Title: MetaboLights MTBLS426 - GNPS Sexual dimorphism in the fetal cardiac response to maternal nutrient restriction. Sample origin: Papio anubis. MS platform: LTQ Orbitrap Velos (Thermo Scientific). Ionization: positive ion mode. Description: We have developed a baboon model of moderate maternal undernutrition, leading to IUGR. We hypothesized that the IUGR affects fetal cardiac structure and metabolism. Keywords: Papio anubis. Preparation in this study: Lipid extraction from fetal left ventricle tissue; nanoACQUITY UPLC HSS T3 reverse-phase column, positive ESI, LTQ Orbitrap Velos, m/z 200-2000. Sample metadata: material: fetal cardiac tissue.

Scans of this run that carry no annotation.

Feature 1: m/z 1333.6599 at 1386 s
659.3508;58
696.4206;50
750.7695;47
801.6022;8
837.7648;10
841.5518;11
855.6553;25
864.6531;30
1015.5953;44
1020.9108;28
1051.6948;39
1099.9150;67
1139.8434;26
1191.0780;100
1216.6746;15
1235.1115;9
1236.2921;15
1246.7399;22
1280.8248;24
1298.1552;37
1298.8436;9
1300.7915;33
1302.1255;63
1315.8922;55

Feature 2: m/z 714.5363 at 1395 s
283.2687;76
415.3578;5
669.4481;19
696.7208;9
697.6309;100

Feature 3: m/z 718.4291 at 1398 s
183.9698;10
341.3206;13
421.3716;4
464.3429;23
533.4898;100
559.4694;47
577.4587;69
657.4589;4
659.5500;10
660.4993;4
675.5540;7
682.5894;5
686.5304;5
700.5015;25
701.5589;5

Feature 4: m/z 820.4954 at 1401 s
184.0477;4
266.2178;5
297.1119;9
364.3095;55
448.2311;4
457.4868;13
466.2448;7
518.3828;6
580.3273;7
635.6846;11
648.5237;9
660.6422;10
679.7086;11
702.5865;12
722.5884;4
760.6213;7
761.7402;10
770.6743;10
784.7320;23
786.8422;4
788.6089;9
802.6337;100
803.7139;7

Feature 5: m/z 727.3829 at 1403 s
184.0730;97
185.0763;10
313.1185;8
369.1827;35
428.1283;4
429.2216;4
478.2034;5
527.2932;5
557.2075;13
589.5314;4
592.2313;4
613.2668;83
669.3298;100
727.3904;6

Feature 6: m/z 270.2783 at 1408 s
111.1369;7
123.0942;6
128.9457;5
146.9040;5
158.1945;41
163.2103;5
166.0139;8
172.1187;9
199.0011;10
212.1003;13
213.2684;6
224.1865;11
228.2027;11
235.1834;7
242.2994;8
252.1745;100
253.2347;36

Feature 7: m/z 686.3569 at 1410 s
183.9865;49
341.3788;21
384.3504;5
420.2369;9
431.2619;5
439.3503;9
440.5041;8
441.3967;17
459.3753;18
464.0341;6
482.5475;5
503.6131;8
505.4082;5
523.5601;5
527.5265;7
543.4746;5
544.8309;10
545.4618;100
560.5659;11
562.4727;5
564.5107;4
569.4716;8
582.5411;9
588.4944;7
594.6102;5
626.5634;5
627.4796;42
628.4966;6
636.5927;14
643.4808;9
654.5942;21
667.6163;4
668.5489;54
669.5463;88

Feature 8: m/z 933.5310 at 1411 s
341.3291;13
389.4406;5
637.6442;4
655.6606;15
673.1011;8
673.7133;100
730.6884;5
748.7415;12
897.7510;12
901.9277;7
915.5961;50

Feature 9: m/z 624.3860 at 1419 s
184.0732;68
185.0767;15
186.0776;5
341.3046;100
483.3362;22
501.3544;5
581.3215;12

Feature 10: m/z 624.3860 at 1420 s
184.0714;12
341.3585;100
439.3522;5
464.3824;6
482.4318;12
483.4526;95
501.4541;7
566.5313;6
574.4985;10
581.5025;37
582.4563;6
606.4730;35
607.5836;4

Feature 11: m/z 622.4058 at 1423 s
183.9976;100
392.3367;9
481.4149;20
604.4388;14

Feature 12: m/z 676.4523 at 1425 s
183.9985;100
491.5220;8
535.3976;14
553.4853;6
583.4457;18
586.5445;6
618.5317;6
626.4019;95
627.4269;5
633.4846;21
644.5587;4
658.4054;20

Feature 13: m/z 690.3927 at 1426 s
120.9660;16
137.0597;16
164.0083;16
184.0731;69
209.0785;4
313.0442;5
341.3042;10
443.2511;8
461.2651;4
477.3568;47
499.3388;100
517.3514;4
549.3754;74
567.3872;14
597.3163;14

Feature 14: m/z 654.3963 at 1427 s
99.0437;6
173.0806;100
184.0732;62
185.0769;6
210.1520;5
263.1120;37
283.2636;32
294.3154;7
300.3261;6
341.3038;19
343.8420;5
367.2007;5
367.2357;5
388.1173;7
392.2921;36
467.3643;7
471.3413;10
544.4711;6
595.3322;8

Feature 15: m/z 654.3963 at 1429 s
173.0392;5
184.0964;8
263.2242;10
283.2787;35
341.3759;10
342.3101;5
370.3777;5
388.3288;8
392.3706;100
469.4994;7
513.5292;40
564.5558;11
567.5255;5
580.5367;5
593.4311;4
595.5355;14
596.6841;11
608.5580;6
609.6262;11
611.5848;5
618.5938;6
619.5278;4
622.6644;7
636.6452;42
637.5690;85

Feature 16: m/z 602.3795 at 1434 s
239.1038;25
364.3118;100
461.4506;16
559.4244;20
584.4648;35

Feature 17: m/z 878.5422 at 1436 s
184.0680;16
341.3856;4
478.4717;11
594.5465;9
604.7684;4
646.4890;8
660.5900;6
675.5914;5
688.5159;44
689.5485;27
693.5511;15
700.5404;10
714.5070;9
718.5015;90
719.2847;5
726.4428;29
732.5577;33
734.5497;4
737.6490;12
819.3858;17
834.7242;6
842.6287;16
844.6234;8
846.6338;6
860.6531;100

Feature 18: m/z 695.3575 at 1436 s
184.0730;100
185.0770;12

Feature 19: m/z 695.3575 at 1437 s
184.0542;66
185.1417;10
283.3304;11
295.3596;11
341.3765;16
393.3891;15
428.3313;14
440.3645;10
478.4407;6
500.6082;8
510.5442;15
525.3876;9
551.4709;7
553.8101;15
554.5134;37
560.6002;8
569.6943;35
570.7745;7
571.6019;13
579.2653;6
592.5962;11
596.0918;9
597.5426;13
610.6208;9
620.4290;6
624.3415;10
635.4675;17
636.3662;21
637.6179;19
639.5832;9
645.3897;7
652.6227;11
660.5692;7
662.5752;10
663.6340;18
677.3415;100

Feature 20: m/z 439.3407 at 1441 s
97.0263;9
99.0112;7
109.0826;6
341.2592;10
393.3406;5
395.3502;100
403.3764;6
421.3186;18
422.4490;7

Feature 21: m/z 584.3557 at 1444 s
124.0754;15
185.0806;7
244.0338;4
283.2628;12
284.2660;17
285.2688;11
341.3042;100

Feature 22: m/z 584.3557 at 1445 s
141.9382;14
283.2672;5
284.3055;7
285.2804;6
341.3385;26
371.3954;4
443.3604;100
461.3471;6
482.5375;4
486.4658;9
541.4352;4
566.4883;11
567.5059;70

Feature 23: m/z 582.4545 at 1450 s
283.3069;38
441.4545;8
564.7241;11
565.5661;100

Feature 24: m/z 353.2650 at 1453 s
95.0849;9
97.1012;14
99.1249;5
109.1006;18
111.1167;10
123.1171;17
127.1111;6
137.1321;11
149.1323;8
149.8324;5
151.1473;16
181.1605;5
191.1786;6
278.7975;5
353.2652;100

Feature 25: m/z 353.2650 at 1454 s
80.9714;7
95.1267;6
109.0800;18
129.0383;8
137.1254;5
139.1382;10
147.1471;10
153.0177;5
165.0757;17
177.0545;7
191.9457;5
193.2487;12
209.1373;4
211.2528;5
283.9252;5
291.3410;6
292.1440;6
293.3126;17
297.2204;6
309.3305;11
335.3871;100

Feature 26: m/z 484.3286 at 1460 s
312.3197;5
341.3044;22
342.3073;21
343.3111;100

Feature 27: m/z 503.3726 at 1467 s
135.0450;8
145.0893;5
163.0463;4
173.1024;7
219.0775;31
267.2809;5
341.4190;100
362.2756;5
415.1358;4
443.2625;67
461.2935;77
485.4929;21
486.4323;41

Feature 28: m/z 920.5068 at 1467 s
133.0648;5
133.0860;6
147.0800;5
155.0108;5
184.0732;100
341.3045;34
425.3246;17
589.4095;8
737.4871;7

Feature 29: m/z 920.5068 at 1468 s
341.3400;50
392.3979;10
425.4046;14
465.4822;7
559.5109;19
561.5640;6
566.5250;9
585.5768;13
587.6271;8
589.5004;14
599.6646;11
603.6198;18
604.5424;6
622.4536;6
642.6034;6
660.7363;12
661.6169;9
682.6447;13
688.3026;6
694.6345;16
712.5983;7
717.7339;7
730.6357;6
735.4657;30
744.6865;7
774.7339;7
779.7569;43
784.6261;6
802.6277;14
833.6293;10
860.6613;6
861.6263;14
884.6849;10
886.5607;8
902.6348;100
903.7784;23

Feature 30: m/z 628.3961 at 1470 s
239.0917;21
341.3921;4
390.3169;100
487.5727;9
585.4866;7
610.4829;15
611.6279;6

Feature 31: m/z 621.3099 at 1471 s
184.0466;9
392.4057;12
393.4273;17
415.2538;4
467.5416;5
563.5211;7
565.3856;100
566.3881;21
603.5682;9

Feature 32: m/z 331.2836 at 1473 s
98.9841;100
235.8582;36
240.2687;74
276.2141;32

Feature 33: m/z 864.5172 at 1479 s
205.1098;13
249.1140;6
341.3571;17
439.3958;49
562.4785;6
580.5424;9
679.5832;12
704.5314;12
705.6455;4
707.7359;5
723.6305;20
805.7045;6
828.6607;11
832.6928;6
846.6561;100

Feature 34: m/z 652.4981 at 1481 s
184.0166;5
309.2948;62
511.5453;8
634.5520;17
635.5782;100

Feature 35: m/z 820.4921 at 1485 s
184.0730;100
248.1277;12
266.2835;10
364.2613;6

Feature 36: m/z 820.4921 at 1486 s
184.0089;18
267.1757;8
364.3038;37
420.3640;7
635.7375;13
642.5312;7
648.5854;6
660.6165;36
679.5586;18
702.6024;9
704.5866;9
732.7264;6
733.5630;5
761.5407;10
770.6740;12
784.7571;28
786.7747;5
788.8009;4
802.6236;100

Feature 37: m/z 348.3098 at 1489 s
106.0243;10
123.1058;7
133.0919;40
149.1574;11
151.0951;53
152.0761;33
154.0407;46
157.0429;8
181.1207;13
187.0905;15
211.2506;13
217.1570;5
231.2764;6
238.2035;15
271.1339;15
276.3388;17
278.3331;15
286.1091;19
303.3098;28
304.2338;17
305.0510;14
306.1339;47
315.3152;24
331.1834;19
340.4057;100

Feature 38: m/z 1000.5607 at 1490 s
283.1001;35
338.2731;28
585.6145;55
614.5255;34
644.7320;29
716.5139;46
717.5464;55
734.2964;26
736.7120;49
758.8159;31
764.8218;33
797.6082;32
800.4691;89
815.7466;39
840.5386;45
841.5529;44
854.6545;52
855.7099;32
856.7108;61
860.3948;43
868.1268;45
875.7774;44
882.6733;39
897.1334;29
904.7908;33
920.2271;100
928.8328;35
937.4618;34
941.5517;43
945.5529;37
954.7151;52
968.8344;67
970.0048;35
970.6755;49
982.5554;57
983.8163;45

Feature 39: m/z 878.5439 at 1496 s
183.9691;20
341.3899;11
390.2674;10
408.3553;11
422.2827;10
439.3723;11
575.6035;9
579.7076;9
594.5122;32
618.4607;9
640.5475;9
641.6404;18
646.6325;47
660.5535;35
671.5071;8
688.5943;18
689.5459;22
693.6703;16
700.5749;10
714.6126;10
718.6122;51
726.4919;15
732.6388;18
737.6859;20
760.6061;11
806.6779;7
818.6634;38
819.6358;36
826.6870;13
832.6506;19
842.7717;16
844.6468;39
846.6502;9
860.5934;100
861.8162;10
878.5493;7

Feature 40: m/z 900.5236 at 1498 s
342.3798;5
508.4473;5
527.5679;5
541.5756;5
583.5865;7
616.5710;8
639.6241;39
640.6473;100
661.7335;8
663.7490;17
668.5942;18
679.6978;13
681.6404;10
682.6252;24
697.7031;34
710.5544;7
715.5914;73
740.5059;10
759.8166;8
761.6666;8
780.5444;6
782.7403;6
795.7344;6
802.5681;6
813.6594;21
841.6213;41
842.6495;9
846.8574;6
848.7014;12
850.7465;9
857.7996;6
864.6790;15
866.7173;63
868.6339;19
882.6180;85
883.4122;6
